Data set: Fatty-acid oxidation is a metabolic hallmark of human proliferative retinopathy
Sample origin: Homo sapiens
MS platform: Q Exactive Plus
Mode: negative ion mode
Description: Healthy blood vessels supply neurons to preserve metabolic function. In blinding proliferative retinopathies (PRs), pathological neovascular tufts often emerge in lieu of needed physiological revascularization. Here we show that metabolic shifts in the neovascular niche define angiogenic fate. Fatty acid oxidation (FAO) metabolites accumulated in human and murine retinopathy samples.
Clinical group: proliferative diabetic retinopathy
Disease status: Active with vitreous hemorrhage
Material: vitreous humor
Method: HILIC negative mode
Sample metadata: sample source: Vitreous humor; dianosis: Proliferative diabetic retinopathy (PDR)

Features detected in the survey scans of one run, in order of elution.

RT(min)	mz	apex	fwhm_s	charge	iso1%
4.14	130.957	2.7e5	7	-	-
4.14	364.890	1.6e5	2	-	-
4.14	129.893	1.4e5	7	-	-
4.14	302.925	1.3e5	1	-	-
4.14	141.011	6.7e5	2	-	-
4.14	100.497	2.0e5	36	-	-
4.14	502.632	1.8e5	3	-	-
4.14	147.066	1.5e5	5	-	-
4.15	127.001	1.5e6	3	-	-
4.15	248.045	1.0e6	7	-	-
4.15	259.816	1.5e5	2	-	-
4.15	132.996	1.2e5	2	-	-
4.15	116.072	5.8e5	5	-	-
4.15	470.257	3.9e5	10	-	-
4.15	130.996	3.0e5	4	-	-
4.16	194.956	2.0e5	6	-	-
4.16	204.088	1.7e5	2	-	-
4.16	169.834	1.6e5	2	-	-
4.16	249.976	1.5e5	11	-	-
4.16	86.000	1.4e5	2	-	-
4.16	160.842	1.1e6	11	-	-
4.16	263.054	1.1e6	9	1	7
4.16	197.808	1.0e6	3	-	-
4.16	141.011	1.0e6	3	-	-
4.16	176.056	7.8e5	3	-	-
4.16	195.811	7.8e5	4	-	-
4.16	209.067	5.4e5	3	-	-
4.16	192.959	4.7e5	8	-	-
4.16	267.110	4.5e5	4	-	-
4.16	160.062	4.5e5	2	-	-
4.16	96.970	4.5e5	3	-	-
4.16	145.014	3.5e5	4	-	-
4.16	72.943	3.4e5	1	-	-
4.16	159.078	3.2e5	3	-	-
4.16	164.836	3.2e5	11	-	-
4.16	211.028	3.0e5	2	-	-
4.16	292.846	2.8e5	3	-	-
4.16	189.088	2.5e5	1	-	-
4.16	135.895	2.2e5	2	-	-
4.16	234.887	1.8e5	3	-	-
4.16	132.868	1.7e5	4	-	-
4.16	71.014	1.7e5	1	-	-
4.16	500.635	1.5e5	4	-	-
4.16	212.089	1.4e5	4	-	-
4.16	161.046	1.4e5	2	-	-
4.16	201.802	1.4e5	1	-	-
4.16	242.176	1.3e5	2	-	-
4.17	162.839	1.0e6	11	-	-
4.17	136.892	6.5e5	2	-	-
4.17	101.024	5.8e5	3	-	-
4.17	199.805	5.5e5	3	-	-
4.17	85.029	5.1e5	2	-	-
4.17	255.822	3.7e5	3	-	-
4.17	142.051	3.0e5	2	-	-
4.17	155.046	2.9e5	1	-	-
4.17	274.052	2.8e5	3	-	-
4.17	147.030	2.8e5	2	-	-
4.17	163.061	2.4e5	7	-	-
4.17	193.072	2.3e5	2	-	-
4.17	98.967	2.0e5	2	-	-
4.17	345.089	2.0e5	4	-	-
4.17	290.848	1.8e5	3	-	-
4.17	259.041	1.8e5	2	-	-
4.17	167.837	1.7e5	2	-	-
4.17	88.978	1.7e5	5	-	-
4.17	155.911	1.5e5	1	-	-
4.17	170.833	1.3e5	2	-	-
4.17	529.294	1.2e5	2	-	-
4.17	257.819	4.2e5	3	-	-
4.17	212.067	3.2e5	5	-	-
4.17	256.934	2.8e5	4	-	-
4.17	316.890	2.3e5	3	-	-
4.17	294.843	1.3e5	2	-	-
4.17	174.931	2.4e5	3	-	-
4.17	314.893	2.4e5	2	-	-
4.17	340.935	2.2e5	3	-	-
4.17	176.928	1.6e5	3	-	-
4.18	288.909	1.2e6	1	-	-
4.18	94.981	9.5e5	2	-	-
4.18	280.979	8.5e5	4	1	5
4.18	325.019	7.4e5	1	-	-
4.18	339.034	4.4e5	7	-	-
4.18	327.015	3.3e5	1	-	-
4.18	338.938	3.2e5	3	-	-
4.18	117.976	2.9e5	7	-	-
4.18	341.031	2.1e5	1	-	-
4.18	154.947	1.2e6	1	-	-
4.18	129.056	1.0e6	7	1	8
4.18	198.976	7.0e5	5	-	-
4.18	173.958	6.1e5	1	-	-
4.18	174.955	4.5e5	1	-	-
4.18	246.940	3.8e5	1	-	-
4.18	130.023	3.3e5	3	-	-
4.18	258.931	1.9e5	3	-	-
4.19	108.996	7.7e5	9	-	-
4.19	301.096	7.0e5	1	-	-
4.19	362.982	6.9e5	4	1	13
4.19	285.047	6.4e5	1	-	-
4.19	253.021	4.4e5	2	-	-
4.19	187.973	3.9e5	1	-	-
4.19	168.963	3.5e5	1	-	-
4.19	444.985	2.4e5	4	-	-
4.19	196.994	2.4e5	1	-	-
4.19	214.079	2.3e5	4	-	-
4.19	320.972	2.2e5	4	-	-
4.19	188.970	2.0e5	1	-	-
4.19	420.941	1.4e5	3	-	-
4.19	315.112	3.2e5	2	-	-
4.19	200.973	3.0e5	3	-	-
4.19	513.299	2.8e5	2	1	48
4.19	262.060	1.8e5	2	-	-
4.20	541.338	3.6e5	9	-	-
4.20	282.976	3.0e5	4	-	-
4.20	488.287	2.9e5	3	-	-
4.20	140.964	1.9e5	8	-	-
4.20	515.323	1.4e5	1	-	-
4.20	444.242	3.8e5	3	1	11
4.20	275.072	2.0e5	2	-	-
4.20	529.294	1.9e5	3	-	-
4.20	130.944	1.4e5	2	-	-
4.21	489.282	3.9e5	7	1	32
4.21	487.284	1.1e6	3	-	-
4.21	503.279	5.3e5	3	1	30
4.21	501.299	4.9e5	3	1	33
4.21	517.294	4.6e5	2	1	24
4.21	100.934	3.1e5	11	-	-
4.21	102.957	2.6e5	4	-	-
4.21	165.979	1.8e5	3	-	-
4.21	460.237	1.8e5	2	-	-
4.21	474.253	1.5e5	2	-	-
4.21	530.326	1.5e5	2	-	-
4.21	489.263	1.4e5	2	-	-
4.21	458.258	1.4e5	2	-	-
4.21	402.975	1.4e5	3	-	-
4.21	461.268	8.7e5	3	1	20
4.21	418.226	1.9e5	2	-	-
4.21	419.210	1.4e5	3	-	-
4.21	325.213	1.3e5	3	-	-
4.22	475.284	3.9e5	2	1	29
4.22	143.032	2.2e5	5	-	-
4.22	309.218	1.6e5	3	-	-
4.22	283.264	1.9e5	7	-	-
4.23	381.010	4.5e5	22	-	-
4.23	277.028	3.9e5	15	-	-
4.23	633.038	1.8e5	9	-	-
4.23	137.036	1.6e5	5	-	-
4.23	143.991	1.3e5	4	-	-
4.23	469.030	1.3e6	9	-	-
4.23	171.028	1.3e6	9	1	8
4.23	263.012	1.0e6	20	1	5
4.23	373.011	2.8e5	7	-	-
4.23	635.360	2.8e5	10	-	-
4.23	727.364	1.9e5	2	-	-
4.23	495.333	1.7e5	2	-	-
4.24	463.013	2.5e5	14	-	-
4.24	307.028	1.7e5	4	-	-
4.24	729.362	1.6e5	2	-	-
4.24	219.077	1.4e5	1	-	-
4.24	508.317	3.0e5	19	-	-
4.24	551.359	2.7e5	14	1	43
4.24	209.073	1.8e5	2	-	-
4.24	470.033	1.8e5	4	-	-
4.24	555.356	1.3e5	3	-	-
4.25	306.027	6.9e5	16	-	-
4.25	463.307	5.5e5	28	-	-
4.25	499.328	4.2e5	9	1	31
4.25	212.083	3.2e5	24	-	-
4.25	482.302	2.5e5	20	-	-
4.25	211.059	1.6e5	14	-	-
4.25	209.004	3.7e5	17	-	-
4.25	486.316	3.2e5	19	-	-
4.25	507.295	1.5e5	2	-	-
4.25	506.302	1.3e5	2	-	-
4.25	661.375	1.2e5	3	-	-
4.26	510.296	1.6e5	9	-	-
4.26	448.260	1.5e5	2	-	-
4.26	425.244	1.3e5	4	-	-
4.26	359.032	2.1e5	6	-	-
4.26	212.060	1.3e5	3	-	-
4.26	455.014	1.2e5	3	-	-
4.27	451.307	2.8e5	9	-	-
4.27	175.051	2.1e5	3	-	-
4.27	303.005	1.5e5	8	-	-
4.27	551.032	4.2e5	11	-	-
4.27	489.323	1.4e5	4	-	-
4.27	365.241	1.3e5	2	-	-
4.28	512.331	8.8e5	31	-	-
4.28	291.007	4.6e5	15	-	-
4.28	212.065	3.4e5	16	-	-
4.28	509.022	2.3e5	11	-	-
4.28	527.323	2.1e5	6	-	-
4.28	535.328	1.9e5	7	-	-
4.28	149.046	1.3e6	3	-	-
4.28	525.344	1.1e6	19	1	29
4.28	345.016	1.1e6	17	-	-
4.28	224.023	6.9e5	18	1	22
4.28	408.284	6.0e5	30	-	-
4.28	492.286	3.1e5	28	-	-
4.28	142.023	2.6e5	3	-	-
4.28	410.988	1.8e5	9	-	-
